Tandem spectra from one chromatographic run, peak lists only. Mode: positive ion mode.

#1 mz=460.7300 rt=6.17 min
97.0719	14
112.0959	48
116.0685	19
127.0792	12
128.0227	14
146.0540	13
162.0210	17
171.0249	11
254.1552	18
254.7274	11
257.1209	22
263.1384	100
264.1421	11
265.0702	20
302.0212	37
304.1545	12
315.1482	14
317.1859	18
332.1438	10
346.0106	93
347.0034	23
350.1761	10
357.0454	10
378.2141	16
412.2249	28
419.2430	14
424.2695	17
432.2250	9
451.7156	16
459.2250	11

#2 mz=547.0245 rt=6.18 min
101.0849	11
110.0678	100
111.0705	12
113.0683	13
116.0714	12
155.0811	13
190.0945	15
282.1443	22
283.1547	18
292.1208	13
299.1690	17
300.0362	13
310.1420	31
317.0423	18
319.9234	15
327.0006	12
349.0567	14
390.9788	10
394.2274	18
405.2986	15
408.9769	13
412.2845	15
413.2625	23
419.2224	13
429.2219	21
438.1918	24
453.2685	11
464.2017	14
466.2197	20
474.1882	15
488.3080	14
499.7346	19
516.0463	11
538.3109	12

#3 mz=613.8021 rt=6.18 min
99.0545	15
101.1047	16
110.0677	100
115.0801	15
120.0696	19
121.0745	15
263.1433	49
267.1128	17
271.1407	29
279.1583	16
289.1328	15
319.1472	29
323.1596	18
325.7140	16
357.1704	16
359.1544	23
400.1812	17
421.1682	15
438.2002	31
442.2437	18
452.2095	15
457.1786	15
462.2022	19
482.7118	16
485.9740	15
489.0121	15
489.9519	15
490.2218	23
518.2540	17
528.7320	16
531.2511	24
532.2186	39
548.0587	15
550.2294	18
566.2587	17
577.2682	25

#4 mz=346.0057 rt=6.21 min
97.0702	31
98.0750	7
99.0923	7
99.9478	7
100.9465	5
101.9664	8
104.0672	7
109.9867	7
111.1006	14
112.0963	61
113.9851	6
116.9848	8
127.9758	7
132.9698	8
143.9866	4
158.9545	9
162.0243	5
171.0150	4
230.0107	6
258.0269	17
259.0298	7
263.0928	7
276.0233	4
289.0544	4
291.9490	7
292.1877	4
297.0517	3
299.0582	4
302.0150	100
303.0202	42
304.0095	7
327.1822	5
333.1556	5
343.0573	8
343.9948	4
344.2755	4

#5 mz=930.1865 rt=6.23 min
293.0938	100
315.1334	16
345.6924	4
428.1216	5
561.9537	6
592.9480	5
608.2450	22
608.7146	10
638.0878	28
639.0960	22
640.4344	23
641.1007	28
655.8532	5
658.6207	8
664.1953	5
668.0708	5
789.3386	10
793.8729	23
832.7281	22
838.8785	21

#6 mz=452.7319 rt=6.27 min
98.0504	10
110.0668	9
112.0803	20
114.0876	7
120.0679	17
209.1376	8
254.1437	8
259.0269	9
263.1349	100
264.1391	14
279.1749	7
284.2382	11
288.1937	9
309.2038	8
313.1136	11
313.6642	8
317.1863	7
318.1093	7
322.8233	6
342.9453	6
345.9937	7
347.1794	18
347.7217	12
351.1963	10
363.2185	7
370.7003	10
381.2408	9
382.2305	10
408.2253	20
416.2136	7
441.2304	9
444.2221	13

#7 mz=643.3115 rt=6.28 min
110.0694	100
122.0657	24
129.1063	20
167.0812	17
197.9233	28
201.0877	17
268.1383	18
272.1495	16
274.1125	16
293.0998	39
294.1656	15
295.0953	17
306.1404	15
311.1594	18
314.1398	19
338.1945	16
344.8898	18
348.1620	16
353.0639	24
368.9833	18
369.1745	20
374.2091	16
386.1185	19
397.0250	17
401.2034	21
405.1686	19
427.2621	21
441.2203	16
459.7120	19
515.7509	21
520.2576	15
526.2544	16
565.2748	18
580.2878	29
611.7858	16
623.2138	20

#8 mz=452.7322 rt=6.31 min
98.0524	12
103.0501	14
112.0816	15
115.0807	12
120.0787	28
121.0821	6
178.1098	6
254.1610	6
263.1365	100
264.1409	14
269.1493	7
278.2161	9
299.1652	12
306.1880	7
307.6770	8
312.6677	16
322.6650	7
326.6866	6
347.6855	7
350.1562	14
351.1664	5
354.0456	7
370.2072	14
371.1870	7
389.9766	6
408.2255	6
416.2373	18
426.2874	5
429.9340	7
440.2140	8
444.2168	6
451.2182	5

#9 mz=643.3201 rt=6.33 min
104.0513	34
110.0677	100
111.0673	31
115.0959	48
120.0716	43
129.0647	42
160.0548	58
161.0783	35
173.1224	35
267.1935	30
272.1789	30
281.1265	39
295.0939	55
302.0186	68
322.1844	47
328.7071	90
339.1571	34
345.1703	31
346.0182	30
363.0863	34
369.0026	34
371.3682	42
373.1821	35
382.9913	31
401.2052	53
428.1699	36
450.2947	36
480.2229	36
548.0850	36
552.2665	32
561.7650	49
567.2830	38
580.2728	36
580.9933	38
599.2974	47
625.2913	72

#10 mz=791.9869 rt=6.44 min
110.0775	31
111.0672	31
120.0722	100
261.1651	44
262.1346	30
263.1432	26
265.1443	35
293.1270	35
303.0825	30
313.1820	22
315.0852	29
338.1395	25
352.1106	39
355.1620	28
365.1544	22
372.1576	30
376.1725	31
385.1809	24
389.2416	33
395.1609	29
418.2102	35
421.7159	35
428.2220	29
476.0137	28
484.1999	23
487.2554	24
514.2855	31
523.3258	35
528.7412	23
572.3409	35
626.9718	26
672.8926	28
695.0240	46
741.8658	25
775.8068	25
783.3455	30

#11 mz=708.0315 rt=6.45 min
112.0913	9
116.9555	8
129.1012	13
158.0752	8
162.0168	9
238.1126	14
263.0796	8
266.1455	10
303.0176	15
315.0680	19
341.1078	9
343.9899	11
346.0115	30
352.9462	10
357.2816	8
370.1521	10
375.1979	10
395.1526	10
403.9290	9
407.9860	11
411.9968	9
440.0031	10
444.1840	9
531.0583	8
547.4237	9
584.9872	8
603.0151	26
610.0750	8
622.0430	10
632.0691	8
647.0233	86
648.0245	26
649.0106	21
691.0131	100
692.0005	21
693.0176	11

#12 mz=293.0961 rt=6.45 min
88.0457	10
103.0527	6
114.0507	76
115.0531	12
115.9760	9
116.0622	11
131.9747	9
132.0645	100
133.0659	9
133.9360	3
134.0442	5
159.9306	6
160.0589	70
161.0630	11
248.0958	9

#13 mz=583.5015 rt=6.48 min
102.0472	17
102.1005	22
110.0702	100
112.0920	26
122.0675	22
124.1160	22
130.0869	15
132.0575	56
153.0930	20
178.0540	25
256.1076	20
259.9545	20
264.0984	19
293.0951	85
294.1020	38
302.0175	33
302.1577	16
338.1423	21
342.1608	27
346.0093	43
348.1732	20
353.1599	28
361.1549	17
367.1193	16
367.9984	19
371.2637	16
385.9651	17
415.9514	39
416.1542	24
448.2509	24
449.2137	28
473.9084	16
480.2329	29
513.2733	17
516.9149	21
525.2578	28

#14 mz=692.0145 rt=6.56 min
101.0740	13
110.0660	100
116.0657	18
120.0789	15
129.0963	25
130.0499	13
155.0358	13
273.1203	14
295.1057	13
311.1650	13
322.1940	22
347.0238	20
384.1502	16
402.1619	15
433.2565	14
448.2219	12
449.7107	13
451.2200	18
457.2791	21
458.7346	18
488.2180	11
500.7607	44
505.7518	15
506.2722	19
507.2619	11
515.2735	14
580.2731	40
581.2872	13
603.0300	25
606.2991	12
615.2977	16
615.8344	18
647.0075	25
679.3444	34
680.3298	24
685.8100	11

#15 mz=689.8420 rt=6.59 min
102.0519	14
110.0691	100
120.0791	21
127.0485	18
129.1028	33
273.1136	12
322.1924	24
323.1823	15
346.0031	14
374.1971	10
384.1505	14
406.1523	12
433.2250	12
441.1631	10
443.2162	11
450.7666	11
451.2132	15
459.2218	15
500.7692	12
505.7619	19
514.7921	13
529.3210	11
541.7713	19
550.2751	11
580.2642	86
581.2859	21
603.0196	18
606.2891	19
606.8124	12
614.8044	11
615.3257	10
615.8174	11
647.0176	41
679.3275	37
680.3322	18
681.5795	10

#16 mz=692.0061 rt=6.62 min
101.0626	9
102.0494	17
110.0676	100
116.0674	8
120.0740	11
127.0446	10
139.0956	9
273.1212	16
274.1421	10
288.1286	12
310.1677	7
322.2004	12
329.1961	9
337.1848	10
347.0241	13
355.1137	9
365.2010	12
384.1671	7
406.1346	8
444.2172	10
449.2074	8
451.2329	14
492.7634	8
497.2593	13
501.2860	19
509.9388	7
518.2271	8
580.2731	20
581.2488	10
603.0253	14
614.8295	7
643.3896	9
647.0219	14
649.0230	9
679.3269	25
680.3546	11

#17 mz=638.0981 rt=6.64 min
102.0477	4
114.0497	5
132.0627	13
293.0966	100
294.0997	15
295.1003	4
313.2178	2
342.2104	2
346.0001	2
347.0172	3
347.9988	2
351.1523	2
374.9384	2
520.7792	3
540.5643	4
562.1849	2

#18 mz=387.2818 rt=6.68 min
97.0618	26
98.0737	42
105.0648	24
109.0555	76
112.0909	20
117.0560	19
189.1173	26
270.1301	9
286.2410	13
293.0404	13
302.0704	7
303.0178	14
303.7669	6
305.3111	15
307.0964	31
327.1348	17
337.2233	16
350.3361	6
355.0742	19
360.8713	14
385.1606	18
387.2810	100

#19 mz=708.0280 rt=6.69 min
112.0960	9
113.0998	22
118.0577	13
143.9687	9
299.0094	11
303.0448	18
317.0497	9
342.0067	10
346.0071	60
346.9986	8
396.9833	10
405.9291	13
425.2028	8
427.0363	8
475.3169	10
485.1908	8
546.1293	9
557.7855	9
561.9783	12
567.9975	10
581.7557	15
593.0259	8
601.0179	10
603.0675	11
604.0331	19
644.0615	9
645.0346	15
646.0376	9
647.0061	100
648.0280	23
649.0301	22
666.9716	8
689.0349	14
690.1212	12
691.0089	77
692.0161	86

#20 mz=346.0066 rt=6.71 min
87.9539	4
95.1316	3
96.9594	4
97.0713	15
98.0897	11
99.0939	7
99.9686	4
101.9765	4
105.0999	4
106.0718	4
109.0740	6
111.0894	26
111.9831	3
112.0964	55
113.0987	8
114.9480	5
116.9834	4
120.0815	6
125.9895	5
133.9831	4
142.9906	5
144.0013	5
160.0562	4
172.0336	4
186.0030	5
220.0947	4
258.0305	26
272.0101	4
275.1016	4
300.0340	6
301.0203	2
302.0139	100
302.8914	2
303.0306	12
313.2304	4
328.2248	4

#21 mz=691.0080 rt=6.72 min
99.0871	20
110.0647	73
113.1115	18
116.0787	24
127.0421	17
129.0964	32
215.0251	19
303.0350	23
306.1589	16
314.0999	18
322.1843	23
346.0051	44
380.6891	19
397.2367	16
402.1617	19
406.7261	16
415.2066	17
417.6839	16
441.2238	17
447.6654	16
451.2311	18
462.0273	18
475.4303	17
481.2336	18
500.7727	17
506.2451	16
529.8171	19
563.1478	16
580.2775	85
592.2517	16
603.0211	61
640.5709	22
647.0249	100
648.0322	36
667.2199	16
679.3475	20

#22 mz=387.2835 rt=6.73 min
80.9350	47
97.0598	88
112.0903	38
114.8663	80
121.0159	75
236.0965	23
251.1601	48
272.1983	80
289.2049	55
294.2451	52
295.1245	45
303.0047	57
306.0980	27
311.0382	65
323.9903	70
325.0035	72
333.2614	50
347.0241	50
349.1621	25
354.9962	67
360.8634	55
367.9873	72
368.6996	13
371.0255	100
372.3301	22

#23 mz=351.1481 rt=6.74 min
45.0364	12
91.0463	52
97.0219	37
108.0891	61
134.0917	100
145.0772	37
163.0973	33
260.7639	25
267.0605	59
269.1211	23
272.2039	38
279.1565	39
291.1348	25
307.0215	24
309.2819	16
313.2003	32
316.8651	32
317.0563	29
317.8485	12
333.2210	32
351.1516	64

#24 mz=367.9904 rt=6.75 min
88.9087	10
111.0739	28
130.9523	13
264.9780	55
275.1569	25
280.0112	27
281.9760	32
282.9854	32
321.9854	8
323.9937	100
324.1022	15
325.0269	26
326.8402	10
331.2924	9
338.9585	20
345.8014	16

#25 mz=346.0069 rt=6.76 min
85.9589	7
95.0582	13
96.9227	4
97.0715	21
97.9706	8
98.0838	3
99.0853	19
102.1131	4
104.9557	7
105.9251	4
111.0870	45
112.0976	82
113.0966	6
113.9574	8
115.9611	6
116.9789	13
125.9974	9
128.9371	7
130.9961	7
131.9636	18
141.0225	7
145.9900	10
149.0052	4
156.0000	5
172.0226	5
185.9897	7
258.0331	49
258.1690	3
258.9397	3
259.1160	5
285.0370	6
299.7349	3
302.0131	100
303.0110	16
315.8255	4
329.2208	4

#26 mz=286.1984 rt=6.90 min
91.0389	27
93.0609	17
125.0093	22
246.3003	13
257.0951	19
270.2508	23
286.1974	100

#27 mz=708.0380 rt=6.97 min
112.0945	12
154.0207	7
163.0818	6
224.2782	6
261.0096	8
263.0828	18
264.9937	8
293.1017	11
296.0941	6
297.1032	9
303.0279	7
335.9536	8
344.0594	6
346.0043	18
347.0203	7
352.2516	7
359.0150	7
359.1645	6
361.1536	9
423.0504	8
451.2048	6
503.9931	7
536.1099	8
543.9846	6
585.0365	7
603.0315	22
644.9622	6
646.0105	9
647.0187	100
648.0253	33
689.0256	18
690.2339	7
690.9995	70
692.0211	49
692.6447	7
695.0204	6

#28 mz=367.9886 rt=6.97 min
119.0780	23
161.0193	23
182.9670	39
238.9991	10
264.9812	100
277.1794	26
281.0937	14
281.1803	10
282.3431	4
282.9805	31
287.2662	26
289.1959	20
294.2491	7
301.2147	22
313.2048	22
314.2124	31
315.2070	24
317.7004	5
323.9994	39

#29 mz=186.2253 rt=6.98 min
128.1415	6
130.1566	100
131.1584	10
186.2234	18

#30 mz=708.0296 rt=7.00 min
97.0699	5
98.0776	6
99.0855	6
102.0442	7
111.0961	15
112.0992	10
114.0611	7
115.0691	6
132.0795	5
141.1441	5
297.0934	6
302.0282	6
303.0233	12
305.1732	6
312.2145	6
313.2010	5
318.9899	6
319.1283	6
346.0043	12
379.0064	6
437.0074	6
475.9605	6
483.9642	11
519.0529	6
560.8095	5
603.0383	14
623.4908	5
646.0212	6
647.0103	100
648.0237	12
649.0385	7
666.8882	5
689.0169	7
691.0174	46
692.0115	12
693.0601	6

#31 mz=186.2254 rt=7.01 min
128.1425	7
130.1569	100
131.1615	10
186.2243	23

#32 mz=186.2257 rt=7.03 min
128.1417	9
130.1566	100
131.1614	11

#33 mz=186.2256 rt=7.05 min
128.1435	4
130.1557	100
131.1596	14

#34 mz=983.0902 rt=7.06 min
99.0162	16
285.0039	19
293.0903	100
293.1977	10
294.0928	54
303.0264	25
310.0142	23
315.0766	46
327.8957	11
346.0027	38
375.0638	13
423.1570	22
490.1765	14
494.0013	17
503.9866	15
515.0272	17
517.9631	15
524.3694	11
542.8281	14
585.0051	14
590.6611	11
604.0135	12
606.0379	30
644.5851	15
647.0232	14
690.9941	63
692.0162	17
692.1612	20
692.4921	16
692.9948	30
697.9948	24
713.9744	14
748.5485	9
748.7536	14
852.1948	14
947.4317	20

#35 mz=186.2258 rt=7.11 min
128.1373	10
130.1565	100
131.1618	11

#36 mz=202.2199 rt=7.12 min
90.0802	3
100.1058	33
105.0852	4
128.1488	4
141.9456	3
142.1555	100
143.1570	11
144.0729	2
146.1436	3
147.1487	3

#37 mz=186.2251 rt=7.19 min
99.0490	2
128.1396	11
130.1575	100
131.1580	20
136.0960	2

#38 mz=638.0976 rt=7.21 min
96.0521	3
106.0671	2
112.1202	3
132.0634	13
133.0612	3
160.0718	3
254.0445	3
292.8987	3
293.0990	100
294.1013	18
297.0120	3
303.1181	3
318.8878	3
347.0092	4
367.6636	3
392.1742	2
414.9881	2
455.0704	2
461.1947	2
478.1753	2
479.4756	2
520.0502	2
573.1901	2

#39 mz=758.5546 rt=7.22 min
184.0676	9
259.1249	6
293.1030	4
315.0771	54
316.1015	6
327.0974	5
342.0104	7
346.0128	6
365.9525	5
369.9928	6
387.2877	4
392.1572	6
393.1678	6
401.9057	4
409.7864	9
410.8655	6
418.9696	7
419.9227	5
429.1891	4
469.2026	4
488.0523	5
505.9429	6
528.1920	5
540.0134	8
541.2754	6
559.0419	5
562.0240	4
613.9856	6
629.3350	5
643.0829	5
656.1194	7
661.0605	4
676.0605	8
693.1581	4
756.0371	5
758.5635	100

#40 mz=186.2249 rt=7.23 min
99.0486	3
128.1410	9
130.1574	100
131.1579	13
186.2230	34

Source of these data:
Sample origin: Homo sapiens
Mass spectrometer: micrOTOF-Q II
Study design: Metabolomics and lipidomics of cells infected with SARS-CoV-2 to find biomarkers of the inflammatory condition.
Method: HPLC-MS, micrOTOF-Q II
Dataset: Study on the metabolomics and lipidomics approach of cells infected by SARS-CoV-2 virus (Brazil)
